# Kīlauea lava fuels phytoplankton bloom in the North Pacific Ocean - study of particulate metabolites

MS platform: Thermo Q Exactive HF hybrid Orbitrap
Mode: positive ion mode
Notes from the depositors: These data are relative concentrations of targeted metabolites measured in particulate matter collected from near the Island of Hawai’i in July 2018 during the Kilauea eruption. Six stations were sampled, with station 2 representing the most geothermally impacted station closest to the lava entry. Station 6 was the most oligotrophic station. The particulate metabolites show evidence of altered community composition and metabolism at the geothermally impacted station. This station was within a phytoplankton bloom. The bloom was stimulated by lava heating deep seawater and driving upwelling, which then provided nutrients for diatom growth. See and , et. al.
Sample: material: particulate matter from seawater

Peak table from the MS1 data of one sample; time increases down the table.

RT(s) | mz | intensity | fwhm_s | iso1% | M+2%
310 | 175.573 | 9.3e4 | 3 | - | -
310 | 94.546 | 1.1e5 | 24 | - | -
310 | 123.046 | 9.2e4 | 3 | - | -
310 | 236.181 | 7.3e4 | 2 | - | -
310 | 298.122 | 5.5e4 | 4 | - | -
311 | 120.024 | 2.9e5 | 3 | - | -
311 | 471.354 | 1.4e5 | 2 | 35 | -
311 | 200.991 | 7.7e4 | 171 | - | -
312 | 111.021 | 5.2e5 | 4 | - | -
312 | 253.064 | 3.2e5 | 4 | 11 | -
312 | 318.181 | 6.1e4 | 3 | - | -
312 | 389.128 | 2.0e5 | 4 | 18 | -
313 | 477.144 | 1.9e5 | 4 | 20 | -
313 | 218.211 | 7.6e4 | 58 | - | -
313 | 206.077 | 1.9e5 | 3 | - | -
313 | 163.032 | 1.5e5 | 3 | - | -
313 | 308.028 | 1.1e5 | 3 | - | -
313 | 206.079 | 1.6e5 | 2 | - | -
313 | 355.132 | 9.2e4 | 3 | 22 | -
313 | 235.090 | 7.1e4 | 4 | - | -
313 | 310.026 | 5.7e4 | 3 | - | -
314 | 344.243 | 2.5e5 | 3 | 24 | -
314 | 167.107 | 1.2e5 | 4 | - | -
314 | 170.469 | 6.7e4 | 17 | - | -
314 | 185.117 | 5.8e4 | 3 | - | -
314 | 99.014 | 4.7e4 | 3 | - | -
314 | 111.522 | 4.5e4 | 6 | - | -
314 | 120.024 | 2.9e5 | 28 | - | -
315 | 161.096 | 4.6e4 | 6 | - | -
315 | 156.991 | 2.2e5 | 6 | - | -
315 | 188.563 | 1.7e5 | 5 | - | -
315 | 111.538 | 5.6e4 | 6 | - | -
316 | 222.603 | 5.2e4 | 5 | - | -
316 | 430.136 | 1.7e5 | 2 | 22 | -
317 | 111.522 | 5.1e4 | 3 | - | -
317 | 102.041 | 5.2e4 | 6 | - | -
318 | 144.043 | 1.0e5 | 314 | - | -
319 | 184.133 | 9.2e4 | 3 | - | -
319 | 202.144 | 6.4e4 | 3 | - | -
319 | 123.046 | 9.4e4 | 4 | - | -
320 | 253.064 | 3.1e5 | 3 | 12 | -
320 | 298.122 | 4.6e4 | 2 | - | -
320 | 373.233 | 8.0e4 | 2 | - | -
320 | 111.522 | 4.9e4 | 5 | - | -
321 | 149.060 | 5.6e5 | 3 | 9 | -
321 | 211.097 | 1.9e5 | 3 | 15 | -
321 | 105.034 | 8.8e4 | 4 | - | -
321 | 233.078 | 2.8e5 | 3 | 13 | -
321 | 156.991 | 2.1e5 | 3 | - | -
322 | 292.231 | 1.8e5 | 3 | - | -
322 | 583.454 | 9.2e4 | 3 | - | -
323 | 123.046 | 9.5e4 | 4 | - | -
323 | 156.991 | 2.3e5 | 2 | - | -
324 | 472.254 | 5.5e4 | 4 | - | -
324 | 111.021 | 4.4e5 | 3 | - | -
325 | 188.563 | 2.1e5 | 8 | - | -
325 | 111.538 | 5.2e4 | 10 | - | -
326 | 118.123 | 4.8e4 | 2 | - | -
326 | 156.991 | 2.1e5 | 3 | - | -
326 | 373.234 | 9.0e4 | 3 | 21 | -
326 | 318.181 | 4.6e4 | 3 | - | -
327 | 111.021 | 5.2e5 | 2 | - | -
327 | 123.046 | 1.1e5 | 6 | - | -
327 | 274.090 | 4.4e4 | 7 | - | -
327 | 111.522 | 4.9e4 | 3 | - | -
328 | 102.042 | 5.1e4 | 7 | - | -
328 | 186.149 | 5.3e4 | 7 | - | -
328 | 146.060 | 7.8e4 | 3 | - | -
329 | 111.021 | 4.9e5 | 3 | - | -
330 | 277.101 | 1.5e5 | 3 | 17 | -
330 | 308.172 | 4.4e4 | 6 | - | -
331 | 111.021 | 5.4e5 | 2 | - | -
331 | 156.991 | 2.2e5 | 3 | - | -
331 | 158.003 | 6.7e5 | 14 | - | -
331 | 188.563 | 1.9e5 | 1 | - | -
331 | 433.154 | 6.5e4 | 4 | - | -
332 | 111.021 | 5.2e5 | 5 | - | -
332 | 111.522 | 5.8e4 | 5 | - | -
332 | 663.867 | 5.8e4 | 2 | 54 | -
332 | 261.069 | 4.7e4 | 3 | - | -
333 | 188.563 | 1.9e5 | 10 | - | -
333 | 95.050 | 6.0e5 | 7 | - | -
333 | 123.046 | 9.6e4 | 3 | - | -
334 | 156.991 | 2.2e5 | 4 | - | -
334 | 113.108 | 6.6e4 | 191 | - | -
334 | 485.334 | 1.4e5 | 3 | 26 | -
335 | 94.547 | 5.5e4 | 4 | - | -
335 | 111.522 | 4.5e4 | 4 | - | -
337 | 491.160 | 1.1e5 | 3 | 24 | -
337 | 207.095 | 4.9e4 | 3 | - | -
337 | 111.021 | 5.1e5 | 3 | - | -
337 | 156.991 | 2.3e5 | 4 | - | -
339 | 485.334 | 4.8e4 | 2 | - | -
339 | 656.349 | 5.7e4 | 2 | 86 | -
339 | 277.101 | 1.7e5 | 3 | 15 | -
339 | 313.117 | 1.5e5 | 3 | 28 | -
339 | 328.259 | 7.7e4 | 3 | - | -
339 | 222.602 | 4.7e4 | 13 | - | -
340 | 102.027 | 6.3e4 | 9 | - | -
340 | 249.095 | 2.1e5 | 3 | - | -
340 | 243.088 | 5.7e4 | 3 | - | -
342 | 453.344 | 3.2e5 | 3 | 27 | -
342 | 475.326 | 4.5e4 | 3 | - | -
342 | 263.085 | 2.9e5 | 3 | 14 | -
342 | 120.024 | 2.2e5 | 56 | - | -
343 | 95.050 | 5.3e5 | 5 | - | -
343 | 207.095 | 5.7e4 | 3 | - | -
343 | 111.021 | 5.2e5 | 4 | - | -
344 | 770.902 | 5.7e4 | 3 | 95 | -
344 | 119.086 | 5.1e4 | 6 | - | -
344 | 299.220 | 5.0e4 | 2 | - | -
345 | 335.197 | 7.5e4 | 18 | - | -
346 | 123.046 | 1.3e5 | 12 | - | -
346 | 158.003 | 6.7e5 | 5 | - | -
346 | 95.050 | 6.1e5 | 7 | - | -
346 | 277.101 | 6.3e4 | 3 | - | -
346 | 156.991 | 2.5e5 | 4 | - | -
346 | 292.723 | 2.9e5 | 2 | 33 | -
346 | 584.439 | 1.5e5 | 2 | 33 | -
346 | 111.522 | 5.5e4 | 11 | - | -
347 | 94.546 | 1.1e5 | 10 | - | -
347 | 400.187 | 4.4e4 | 3 | - | -
347 | 222.600 | 5.7e4 | 7 | - | -
347 | 102.028 | 6.7e4 | 18 | - | -
347 | 307.111 | 6.7e4 | 4 | - | -
348 | 281.138 | 4.5e4 | 5 | - | -
349 | 158.003 | 6.8e5 | 12 | - | -
349 | 123.046 | 1.1e5 | 8 | - | -
349 | 220.133 | 8.1e4 | 3 | - | -
349 | 317.186 | 5.9e4 | 22 | - | -
349 | 111.538 | 5.5e4 | 4 | - | -
349 | 348.773 | 2.1e5 | 2 | 47 | -
349 | 111.522 | 5.4e4 | 2 | - | -
350 | 111.021 | 5.6e5 | 8 | - | -
350 | 491.160 | 9.0e4 | 4 | - | -
351 | 102.041 | 6.8e4 | 9 | - | -
352 | 188.563 | 2.4e5 | 10 | - | -
352 | 156.991 | 2.3e5 | 3 | - | -
352 | 101.985 | 1.0e5 | 378 | - | -
353 | 95.050 | 5.5e5 | 10 | - | -
353 | 221.074 | 2.1e5 | 3 | 13 | -
353 | 111.092 | 7.7e4 | 2 | - | -
353 | 180.035 | 5.6e4 | 2 | - | -
354 | 111.522 | 4.7e4 | 5 | - | -
354 | 222.602 | 4.9e4 | 2 | - | -
355 | 156.991 | 2.2e5 | 4 | - | -
356 | 384.192 | 5.2e4 | 2 | - | -
356 | 188.563 | 2.0e5 | 3 | - | -
356 | 159.117 | 1.4e5 | 3 | - | -
357 | 123.046 | 1.3e5 | 8 | - | -
357 | 297.188 | 5.1e4 | 4 | - | -
357 | 156.991 | 2.2e5 | 2 | - | -
357 | 362.254 | 1.1e5 | 3 | 28 | -
357 | 533.069 | 5.1e4 | 2 | - | -
358 | 111.021 | 5.0e5 | 3 | - | -
358 | 442.259 | 3.7e5 | 3 | 26 | -
358 | 111.522 | 5.7e4 | 5 | - | -
358 | 279.080 | 7.7e4 | 3 | - | -
358 | 311.096 | 2.0e5 | 5 | 18 | -
359 | 104.009 | 4.6e4 | 209 | - | -
359 | 111.021 | 5.3e5 | 1 | - | -
359 | 227.175 | 2.3e5 | 3 | 25 | -
359 | 475.326 | 4.7e5 | 3 | 24 | -
359 | 291.116 | 1.3e5 | 2 | - | -
359 | 498.402 | 1.2e5 | 2 | 25 | -
359 | 470.370 | 9.4e4 | 3 | 33 | -
360 | 156.991 | 2.3e5 | 3 | - | -
360 | 286.165 | 8.1e4 | 2 | - | -
360 | 158.003 | 6.5e5 | 19 | - | -
360 | 111.021 | 5.2e5 | 3 | - | -
360 | 102.041 | 6.8e4 | 11 | - | -
360 | 221.117 | 5.9e4 | 6 | - | -
360 | 111.522 | 4.9e4 | 2 | - | -
361 | 220.133 | 1.1e5 | 3 | - | -
361 | 95.050 | 4.4e5 | 3 | - | -
361 | 94.546 | 1.1e5 | 10 | - | -
362 | 188.563 | 2.2e5 | 9 | - | -
362 | 486.318 | 1.2e5 | 2 | 23 | -
362 | 491.160 | 1.2e5 | 5 | - | -
362 | 111.522 | 4.8e4 | 2 | - | -
363 | 94.546 | 9.6e4 | 5 | - | -
364 | 207.124 | 1.6e5 | 4 | - | -
364 | 598.418 | 1.0e5 | 2 | 39 | -
364 | 156.991 | 2.2e5 | 4 | - | -
364 | 299.712 | 1.4e5 | 2 | 27 | -
364 | 163.984 | 7.1e4 | 4 | - | -
365 | 161.987 | 9.5e4 | 5 | - | -
365 | 403.144 | 4.9e4 | 3 | - | -
365 | 291.116 | 1.2e5 | 3 | - | -
365 | 307.111 | 4.5e4 | 5 | - | -
366 | 111.021 | 5.5e5 | 7 | - | -
366 | 257.074 | 2.3e5 | 3 | 15 | -
366 | 123.046 | 1.4e5 | 4 | - | -
366 | 240.139 | 5.7e4 | 54 | - | -
366 | 141.983 | 5.4e4 | 11 | - | -
367 | 311.096 | 6.6e4 | 2 | - | -
367 | 156.991 | 2.3e5 | 3 | - | -
367 | 102.027 | 7.7e4 | 7 | - | -
367 | 559.317 | 5.5e4 | 3 | 76 | -
367 | 95.050 | 5.9e5 | 8 | - | -
367 | 141.983 | 4.9e4 | 18 | - | -
368 | 174.609 | 1.5e5 | 3 | 24 | -
368 | 208.090 | 1.3e5 | 3 | - | -
368 | 355.762 | 9.0e4 | 2 | 63 | -
368 | 164.040 | 7.0e4 | 3 | - | -
368 | 124.565 | 8.0e4 | 3 | - | -
368 | 196.550 | 5.7e4 | 12 | - | -
369 | 111.021 | 5.1e5 | 1 | - | -
369 | 111.522 | 4.7e4 | 4 | - | -
369 | 226.119 | 2.5e5 | 3 | 12 | -
369 | 170.056 | 1.6e5 | 3 | - | -
369 | 98.995 | 8.8e4 | 364 | - | -
369 | 405.315 | 5.9e4 | 2 | - | -
370 | 111.021 | 5.5e5 | 2 | - | -
371 | 156.991 | 2.5e5 | 2 | - | -
371 | 167.548 | 9.4e4 | 22 | - | -
371 | 257.074 | 1.4e5 | 3 | 18 | -
371 | 349.265 | 3.6e5 | 3 | 43 | -
371 | 190.043 | 8.6e4 | 3 | - | -
371 | 697.522 | 7.5e4 | 2 | - | -
371 | 222.602 | 5.8e4 | 13 | - | -
372 | 188.563 | 2.8e5 | 9 | - | -
372 | 156.991 | 2.1e5 | 1 | - | -
373 | 95.050 | 5.0e5 | 4 | - | -
373 | 102.041 | 7.5e4 | 14 | - | -
373 | 174.609 | 1.9e5 | 3 | 24 | -
373 | 164.040 | 1.1e5 | 3 | - | -
373 | 156.991 | 2.2e5 | 2 | - | -
373 | 208.090 | 1.6e5 | 3 | - | -
373 | 124.565 | 7.9e4 | 3 | - | -
373 | 123.117 | 4.6e4 | 5 | - | -
373 | 251.164 | 4.5e4 | 3 | - | -
374 | 236.165 | 4.7e4 | 4 | - | -
374 | 243.026 | 4.9e4 | 3 | - | -
374 | 111.021 | 5.5e5 | 4 | - | -
375 | 156.991 | 2.4e5 | 1 | - | -
375 | 219.059 | 7.6e4 | 3 | - | -
376 | 332.244 | 5.5e4 | 3 | - | -
376 | 111.522 | 5.0e4 | 12 | - | -
376 | 291.116 | 4.6e4 | 3 | - | -
376 | 249.106 | 5.0e4 | 3 | - | -
376 | 188.563 | 2.1e5 | 3 | - | -
376 | 222.602 | 5.4e4 | 3 | - | -
377 | 199.988 | 1.0e6 | 6 | - | -
377 | 402.148 | 6.8e4 | 4 | - | -
378 | 264.091 | 8.5e4 | 3 | - | -
378 | 153.062 | 5.5e4 | 3 | - | -
378 | 283.717 | 1.2e5 | 3 | 53 | -
378 | 102.027 | 8.3e4 | 8 | - | -
378 | 102.041 | 7.7e4 | 3 | - | -
378 | 121.101 | 7.2e4 | 3 | - | -
378 | 222.601 | 6.0e4 | 6 | - | -
378 | 167.107 | 1.0e5 | 4 | - | -
378 | 173.576 | 7.2e4 | 3 | - | -
378 | 185.117 | 5.4e4 | 4 | - | -
379 | 566.428 | 2.6e5 | 3 | 35 | -
379 | 94.546 | 1.1e5 | 5 | - | -
379 | 202.143 | 5.8e4 | 59 | - | -
379 | 323.128 | 5.3e4 | 2 | - | -
380 | 329.243 | 8.4e4 | 3 | - | -
380 | 95.050 | 4.7e5 | 9 | - | -
380 | 156.991 | 2.2e5 | 6 | - | -
381 | 363.137 | 5.3e4 | 4 | - | -
381 | 190.043 | 9.5e4 | 3 | - | -
382 | 199.988 | 1.0e6 | 10 | - | -
382 | 198.149 | 2.7e5 | 3 | 13 | -
382 | 441.344 | 1.6e5 | 3 | 24 | -
382 | 216.159 | 1.6e5 | 3 | - | -
382 | 102.041 | 8.6e4 | 19 | - | -
383 | 188.563 | 2.6e5 | 10 | - | -
383 | 170.154 | 4.8e4 | 3 | - | -
383 | 334.158 | 1.8e5 | 5 | 19 | -
385 | 470.943 | 1.1e5 | 3 | - | -
385 | 356.254 | 2.1e5 | 3 | 44 | -
385 | 711.502 | 7.0e4 | 2 | - | -
386 | 102.027 | 7.3e4 | 16 | - | -
387 | 156.991 | 2.2e5 | 3 | - | -
387 | 111.021 | 5.0e5 | 4 | - | -
387 | 317.150 | 5.7e4 | 2 | - | -
387 | 365.153 | 9.4e4 | 6 | - | -
388 | 102.128 | 1.6e5 | 2 | - | -
388 | 306.163 | 5.1e4 | 3 | - | -
388 | 599.402 | 1.1e5 | 2 | 38 | -
389 | 184.170 | 1.0e6 | 3 | 13 | -
389 | 300.204 | 8.8e4 | 3 | 38 | -
389 | 201.146 | 7.2e4 | 57 | - | -
389 | 321.127 | 1.2e5 | 5 | 22 | -
389 | 129.070 | 9.6e4 | 3 | - | -
389 | 147.080 | 6.1e4 | 3 | - | -
389 | 527.381 | 4.5e4 | 3 | - | -
390 | 95.050 | 4.0e5 | 3 | - | -
390 | 405.807 | 2.5e5 | 2 | 46 | -
390 | 171.117 | 9.7e4 | 3 | - | -
390 | 189.127 | 4.7e4 | 3 | - | -
390 | 158.003 | 6.2e5 | 13 | - | -
390 | 552.173 | 7.4e4 | 2 | - | -
391 | 111.021 | 5.5e5 | 3 | - | -
391 | 141.983 | 5.0e4 | 11 | - | -
391 | 331.111 | 6.9e4 | 10 | - | -
392 | 156.991 | 2.1e5 | 3 | - | -
393 | 95.050 | 4.4e5 | 2 | - | -
393 | 201.131 | 1.1e5 | 60 | - | -
393 | 202.180 | 6.6e4 | 3 | - | -
393 | 111.522 | 5.6e4 | 6 | - | -
393 | 188.563 | 2.6e5 | 3 | - | -
394 | 167.548 | 8.7e4 | 22 | - | -
394 | 305.132 | 6.3e4 | 3 | - | -
394 | 95.050 | 5.1e5 | 2 | - | -
394 | 209.077 | 7.9e4 | 9 | - | -
394 | 388.786 | 5.4e4 | 3 | 65 | -
395 | 156.991 | 2.1e5 | 2 | - | -
395 | 188.563 | 2.6e5 | 4 | - | -
395 | 464.228 | 6.8e4 | 3 | - | -
395 | 111.522 | 4.5e4 | 3 | - | -
395 | 196.550 | 5.1e4 | 7 | - | -
396 | 102.092 | 8.5e4 | 10 | - | -
396 | 102.028 | 6.5e4 | 7 | - | -
396 | 274.090 | 4.8e4 | 10 | - | -
396 | 199.988 | 1.0e6 | 10 | - | -
396 | 111.021 | 5.3e5 | 3 | - | -
396 | 218.157 | 2.7e5 | 61 | 14 | -
396 | 201.150 | 1.7e5 | 57 | - | -
396 | 348.210 | 5.7e4 | 3 | - | -
397 | 141.983 | 4.8e4 | 13 | - | -
397 | 209.201 | 4.5e4 | 29 | - | -
397 | 158.003 | 5.8e5 | 3 | - | -
397 | 156.991 | 2.3e5 | 2 | - | -
397 | 95.050 | 4.4e5 | 1 | - | -
397 | 168.010 | 8.4e4 | 326 | - | -
397 | 180.544 | 4.4e4 | 9 | - | -
398 | 111.541 | 3.4e5 | 147 | - | -
398 | 95.050 | 4.8e5 | 3 | - | -
398 | 233.111 | 2.4e5 | 3 | - | -
398 | 111.522 | 4.9e4 | 2 | - | -
399 | 332.736 | 4.7e4 | 2 | - | -
399 | 111.021 | 5.4e5 | 3 | - | -
399 | 156.991 | 2.3e5 | 2 | - | -
399 | 271.075 | 1.5e5 | 3 | - | -
399 | 133.065 | 1.1e5 | 3 | - | -
399 | 102.092 | 7.8e4 | 4 | - | -
399 | 102.041 | 7.2e4 | 12 | - | -
399 | 312.102 | 7.0e4 | 3 | - | -
399 | 277.093 | 5.8e4 | 2 | - | -
399 | 299.121 | 1.1e5 | 3 | 23 | -
400 | 151.075 | 1.4e5 | 4 | - | -
400 | 111.522 | 4.5e4 | 3 | - | -
400 | 94.546 | 1.3e5 | 11 | - | -
400 | 107.086 | 6.3e4 | 5 | - | -
400 | 197.020 | 4.5e4 | 11 | - | -
401 | 156.991 | 2.3e5 | 3 | - | -
401 | 181.048 | 9.2e4 | 64 | - | -
401 | 169.009 | 7.8e4 | 108 | - | -
401 | 305.132 | 8.2e4 | 4 | - | -
401 | 95.050 | 4.2e5 | 4 | - | -
401 | 200.164 | 1.8e5 | 6 | 13 | -
401 | 102.092 | 7.4e4 | 4 | - | -
402 | 412.797 | 2.4e5 | 2 | 54 | -
402 | 175.112 | 9.4e4 | 3 | - | -
402 | 199.988 | 1.0e6 | 10 | - | -
402 | 158.003 | 5.9e5 | 6 | - | -
402 | 340.260 | 3.7e5 | 2 | 49 | -
402 | 193.122 | 1.4e5 | 3 | - | -
402 | 123.046 | 1.8e5 | 37 | - | -
402 | 679.512 | 1.8e5 | 2 | 49 | -
402 | 359.233 | 5.7e4 | 3 | - | -
402 | 111.522 | 5.0e4 | 2 | - | -
405 | 152.995 | 3.0e5 | 495 | - | -
405 | 156.991 | 2.2e5 | 2 | - | -
405 | 462.349 | 6.6e4 | 2 | - | -
405 | 426.241 | 5.1e4 | 2 | - | -
405 | 188.563 | 2.5e5 | 8 | - | -
405 | 222.603 | 5.0e4 | 5 | - | -
406 | 189.102 | 1.1e5 | 3 | - | -
406 | 102.027 | 7.9e4 | 5 | - | -
406 | 95.050 | 4.0e5 | 4 | - | -
406 | 111.522 | 4.4e4 | 5 | - | -
407 | 123.046 | 1.7e5 | 5 | - | -
407 | 111.021 | 5.3e5 | 7 | - | -
407 | 712.486 | 5.9e4 | 2 | - | -
407 | 153.127 | 4.6e4 | 7 | - | -
407 | 356.746 | 1.4e5 | 3 | 53 | -
408 | 111.522 | 5.8e4 | 6 | - | -
408 | 156.991 | 2.2e5 | 4 | - | -
409 | 111.021 | 4.3e5 | 5 | - | -
409 | 554.428 | 1.6e5 | 3 | 24 | -
409 | 277.718 | 1.3e5 | 3 | 30 | -
409 | 158.003 | 6.1e5 | 9 | - | -
410 | 299.121 | 1.2e5 | 3 | 18 | -
410 | 155.991 | 1.1e5 | 457 | - | -
410 | 420.296 | 5.4e4 | 2 | - | -
410 | 233.111 | 7.2e5 | 3 | 13 | 5
410 | 205.079 | 6.0e5 | 6 | - | -
410 | 156.991 | 2.4e5 | 2 | - | -
410 | 188.563 | 2.2e5 | 2 | 13 | -
410 | 285.036 | 1.8e5 | 5 | - | -
410 | 165.048 | 1.5e5 | 4 | - | -
410 | 141.983 | 4.8e4 | 5 | - | -
411 | 95.050 | 3.7e5 | 3 | - | -
411 | 94.546 | 1.2e5 | 2 | - | -
411 | 102.026 | 5.6e4 | 46 | - | -
